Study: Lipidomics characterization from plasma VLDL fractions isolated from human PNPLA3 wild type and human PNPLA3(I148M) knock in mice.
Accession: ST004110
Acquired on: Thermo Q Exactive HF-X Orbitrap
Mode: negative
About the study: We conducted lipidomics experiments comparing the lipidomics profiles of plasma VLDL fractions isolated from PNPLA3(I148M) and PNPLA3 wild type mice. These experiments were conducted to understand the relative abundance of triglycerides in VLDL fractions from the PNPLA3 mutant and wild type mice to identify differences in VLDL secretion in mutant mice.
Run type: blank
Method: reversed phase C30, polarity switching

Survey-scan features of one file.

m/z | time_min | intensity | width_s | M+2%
249.0064 | 19.50 | 3.8e5 | 10 | -
226.9657 | 19.53 | 3.4e5 | 339 | -
249.0496 | 19.63 | 8.0e5 | 12 | -
524.5136 | 19.63 | 4.6e5 | 108 | -
249.0074 | 19.74 | 3.4e5 | 6 | -
248.9052 | 19.75 | 5.3e5 | 8 | -
248.9447 | 19.87 | 3.6e5 | 13 | -
249.0063 | 19.88 | 3.7e5 | 6 | -
248.8972 | 19.90 | 7.7e5 | 12 | -
248.9494 | 19.90 | 2.7e5 | 19 | -
248.9401 | 19.93 | 3.8e5 | 3 | -
248.9047 | 19.94 | 7.0e5 | 12 | -
248.9451 | 19.97 | 2.9e5 | 3 | -
249.0497 | 20.09 | 7.0e5 | 9 | -
248.9403 | 20.17 | 4.2e5 | 40 | -
581.5543 | 20.22 | 6.4e5 | 103 | -
1465.9713 | 20.26 | 9.5e5 | 522 | -
595.5692 | 20.28 | 1.3e6 | 175 | -
248.8965 | 20.28 | 5.7e5 | 14 | -
537.5261 | 20.29 | 1.2e6 | 109 | -
249.0472 | 20.29 | 1.2e6 | 28 | -
553.5009 | 20.29 | 5.7e5 | 186 | -
248.9009 | 20.31 | 1.2e6 | 92 | -
249.0065 | 20.31 | 4.8e5 | 16 | -
552.5453 | 20.34 | 6.0e5 | 100 | -
582.5367 | 20.40 | 2.7e5 | 72 | -
995.8813 | 20.51 | 3.0e5 | 5 | -
585.5360 | 20.53 | 8.2e5 | 321 | -
344.9795 | 20.56 | 1.1e6 | 546 | -
249.0412 | 20.56 | 7.3e5 | 11 | -
249.0062 | 20.57 | 4.3e5 | 8 | -
569.5146 | 20.58 | 1.9e6 | 353 | -
1565.9644 | 20.58 | 9.9e5 | 503 | -
565.5574 | 20.64 | 1.2e6 | 119 | -
581.5316 | 20.64 | 5.4e5 | 150 | -
502.9035 | 20.73 | 4.7e5 | 297 | -
1294.1266 | 20.74 | 2.7e5 | 5 | -
248.9032 | 20.82 | 1.1e6 | 6 | -
566.5607 | 20.83 | 5.4e5 | 94 | -
551.5418 | 20.85 | 1.2e6 | 125 | -
504.9006 | 20.85 | 5.5e5 | 308 | -
249.0456 | 20.86 | 1.1e6 | 19 | -
413.0909 | 20.86 | 2.8e5 | 11 | -
249.0021 | 20.88 | 4.3e5 | 47 | -
248.8978 | 20.95 | 9.3e5 | 11 | -
249.0444 | 20.99 | 1.2e6 | 10 | -
570.5176 | 20.99 | 8.4e5 | 348 | -
624.6039 | 20.99 | 5.9e5 | 148 | -
248.9404 | 20.99 | 4.0e5 | 37 | -
506.8972 | 20.99 | 3.9e5 | 43 | -
609.5850 | 21.01 | 5.2e5 | 98 | -
557.5047 | 21.02 | 7.2e5 | 367 | -
226.9785 | 21.04 | 9.9e5 | 815 | -
249.0061 | 21.04 | 5.6e5 | 123 | -
248.9008 | 21.12 | 1.2e6 | 16 | -
556.5017 | 21.20 | 3.0e6 | 387 | -
597.5462 | 21.20 | 1.7e6 | 311 | -
612.5646 | 21.21 | 3.1e6 | 307 | -
623.6005 | 21.21 | 1.3e6 | 132 | -
249.0456 | 21.21 | 1.3e6 | 4 | -
594.5922 | 21.21 | 5.4e5 | 109 | -
610.5666 | 21.28 | 2.8e5 | 19 | -
249.0469 | 21.37 | 1.1e6 | 5 | -
248.8958 | 21.37 | 3.9e5 | 3 | -
513.4517 | 21.38 | 1.7e6 | 353 | -
497.4404 | 21.38 | 3.0e5 | 178 | -
583.5301 | 21.43 | 7.5e6 | 340 | -
527.4673 | 21.43 | 7.3e6 | 413 | -
611.5615 | 21.43 | 6.7e6 | 305 | -
249.9701 | 21.43 | 1.6e6 | 1146 | -
637.6162 | 21.43 | 4.5e5 | 76 | -
248.9407 | 21.44 | 4.4e5 | 16 | -
357.1531 | 21.47 | 2.6e5 | 30 | -
652.6353 | 21.48 | 5.7e5 | 135 | -
665.6476 | 21.48 | 4.3e5 | 24 | -
637.5938 | 21.48 | 3.0e5 | 27 | -
249.0501 | 21.53 | 6.2e5 | 7 | -
598.5492 | 21.54 | 7.6e5 | 213 | -
249.0421 | 21.56 | 7.1e5 | 5 | -
248.9014 | 21.57 | 1.3e6 | 6 | -
725.6926 | 21.57 | 3.8e5 | 55 | -
550.8804 | 21.57 | 3.1e5 | 93 | -
555.4986 | 21.59 | 7.4e6 | 387 | -
593.5889 | 21.59 | 1.3e6 | 105 | -
651.6318 | 21.59 | 1.2e6 | 137 | -
626.5807 | 21.59 | 7.0e5 | 293 | -
608.6081 | 21.59 | 5.5e5 | 96 | -
525.4517 | 21.66 | 2.6e5 | 135 | -
579.5731 | 21.67 | 1.2e6 | 122 | -
518.9161 | 21.69 | 4.6e5 | 287 | -
541.4832 | 21.70 | 1.8e6 | 394 | -
248.9493 | 21.70 | 3.1e5 | 7 | -
248.8991 | 21.72 | 1.2e6 | 12 | -
280.9831 | 21.72 | 9.8e5 | 547 | -
249.0507 | 21.72 | 5.0e5 | 7 | -
1566.9661 | 21.72 | 4.0e5 | 302 | -
607.6048 | 21.73 | 1.2e6 | 112 | -
641.5988 | 21.75 | 6.5e5 | 289 | -
690.9558 | 21.75 | 3.1e5 | 89 | -
484.9552 | 21.75 | 2.7e5 | 20 | -
325.1846 | 21.75 | 2.6e5 | 89 | -
680.6663 | 21.85 | 5.8e5 | 114 | -
813.5994 | 21.85 | 4.8e5 | 224 | -
609.5641 | 21.88 | 4.1e5 | 57 | -
669.6303 | 21.92 | 6.7e5 | 223 | -
696.6592 | 21.93 | 1.7e6 | 263 | -
249.0445 | 21.93 | 1.3e6 | 43 | -
554.8742 | 21.93 | 3.1e5 | 61 | -
248.9410 | 21.95 | 5.1e5 | 17 | -
667.6247 | 21.99 | 3.8e6 | 297 | -
640.5962 | 21.99 | 2.6e6 | 282 | -
248.9930 | 21.99 | 7.8e5 | 243 | -
892.8785 | 21.99 | 3.6e5 | 16 | -
312.0429 | 22.01 | 1.7e6 | 431 | -
625.5777 | 22.01 | 1.4e6 | 301 | -
653.6092 | 22.01 | 1.1e6 | 262 | -
542.4863 | 22.01 | 8.0e5 | 380 | -
622.6237 | 22.01 | 7.1e5 | 63 | -
529.4739 | 22.01 | 6.4e5 | 317 | -
253.1446 | 22.01 | 3.8e5 | 46 | -
248.9494 | 22.02 | 4.4e5 | 22 | -
468.9423 | 22.02 | 3.3e5 | 148 | -
248.9374 | 22.05 | 3.6e5 | 24 | -
639.5931 | 22.11 | 5.2e6 | 303 | -
723.6875 | 22.11 | 2.3e6 | 265 | -
751.7187 | 22.11 | 1.8e6 | 243 | -
681.6409 | 22.11 | 7.9e5 | 276 | -
725.6924 | 22.11 | 4.2e5 | 196 | -
372.1141 | 22.11 | 3.8e5 | 28 | -
267.0682 | 22.11 | 3.4e5 | 77 | -
248.7307 | 22.11 | 3.3e5 | 13 | -
821.7966 | 22.11 | 2.7e5 | 103 | -
695.6560 | 22.12 | 3.0e6 | 283 | -
248.9048 | 22.12 | 9.5e5 | 11 | -
248.9450 | 22.12 | 4.5e5 | 10 | -
762.6028 | 22.12 | 3.0e5 | 110 | -
710.6762 | 22.14 | 3.4e5 | 42 | -
693.6787 | 22.14 | 3.1e5 | 74 | -
621.6202 | 22.18 | 1.3e6 | 95 | -
635.6361 | 22.19 | 1.3e6 | 99 | -
654.6122 | 22.19 | 5.6e5 | 279 | -
707.6942 | 22.21 | 8.5e5 | 142 | -
682.6438 | 22.21 | 4.5e5 | 212 | -
724.6907 | 22.22 | 1.3e6 | 264 | -
735.7254 | 22.24 | 6.3e5 | 161 | -
1365.9769 | 22.24 | 5.7e5 | 460 | -
765.7341 | 22.24 | 4.2e5 | 136 | -
249.0506 | 22.25 | 5.3e5 | 9 | -
248.9001 | 22.28 | 1.2e6 | 9 | -
636.6395 | 22.28 | 6.1e5 | 97 | -
736.7289 | 22.28 | 3.7e5 | 30 | -
664.6710 | 22.30 | 5.6e5 | 93 | -
719.7301 | 22.30 | 5.2e5 | 156 | -
279.0868 | 22.31 | 1.8e6 | 397 | -
775.7924 | 22.31 | 4.2e5 | 109 | -
748.7648 | 22.31 | 3.0e5 | 34 | -
679.6629 | 22.33 | 1.1e6 | 138 | -
764.7597 | 22.33 | 2.9e5 | 137 | -
678.6864 | 22.34 | 4.5e5 | 98 | -
520.9110 | 22.35 | 2.1e6 | 266 | -
668.6278 | 22.35 | 2.0e6 | 298 | -
747.7615 | 22.35 | 4.2e5 | 166 | -
552.8774 | 22.35 | 4.0e5 | 306 | -
385.9393 | 22.35 | 2.7e5 | 87 | -
249.0447 | 22.37 | 1.2e6 | 7 | -
383.0800 | 22.37 | 1.0e6 | 354 | -
265.0714 | 22.37 | 8.6e5 | 295 | -
281.0837 | 22.37 | 6.0e5 | 313 | -
1666.9621 | 22.37 | 5.2e5 | 232 | -
735.5830 | 22.38 | 5.1e5 | 225 | -
832.8593 | 22.38 | 2.9e5 | 96 | -
248.9627 | 22.40 | 1.5e7 | 266 | -
306.1061 | 22.43 | 8.0e5 | 356 | -
791.7873 | 22.46 | 4.0e5 | 137 | -
248.8999 | 22.49 | 1.1e6 | 9 | -
1766.9535 | 22.49 | 4.2e5 | 226 | -
650.6552 | 22.50 | 5.9e5 | 86 | -
790.8121 | 22.53 | 2.8e5 | 117 | -
804.8278 | 22.53 | 2.8e5 | 123 | -
384.9359 | 22.54 | 3.1e6 | 270 | -
280.9399 | 22.54 | 2.3e6 | 297 | -
776.7961 | 22.54 | 3.0e5 | 20 | -
521.9148 | 22.54 | 2.8e5 | 57 | -
649.6518 | 22.56 | 1.1e6 | 100 | -
249.9638 | 22.56 | 9.9e5 | 247 | -
248.8977 | 22.56 | 9.0e5 | 3 | -
734.7494 | 22.56 | 3.1e5 | 68 | -
212.9106 | 22.59 | 3.3e5 | 7 | -
249.0097 | 22.62 | 2.7e5 | 10 | -
248.9020 | 22.63 | 1.3e6 | 49 | -
663.6675 | 22.63 | 9.6e5 | 130 | -
249.0415 | 22.63 | 6.7e5 | 6 | -
709.6755 | 22.63 | 5.3e5 | 258 | -
819.8186 | 22.63 | 3.2e5 | 109 | -
818.8435 | 22.63 | 2.9e5 | 111 | -
677.6829 | 22.64 | 7.8e5 | 126 | -
733.7456 | 22.64 | 4.7e5 | 147 | -
789.8083 | 22.66 | 5.7e5 | 105 | -
845.8711 | 22.66 | 4.4e5 | 197 | -
706.7180 | 22.66 | 3.5e5 | 87 | -
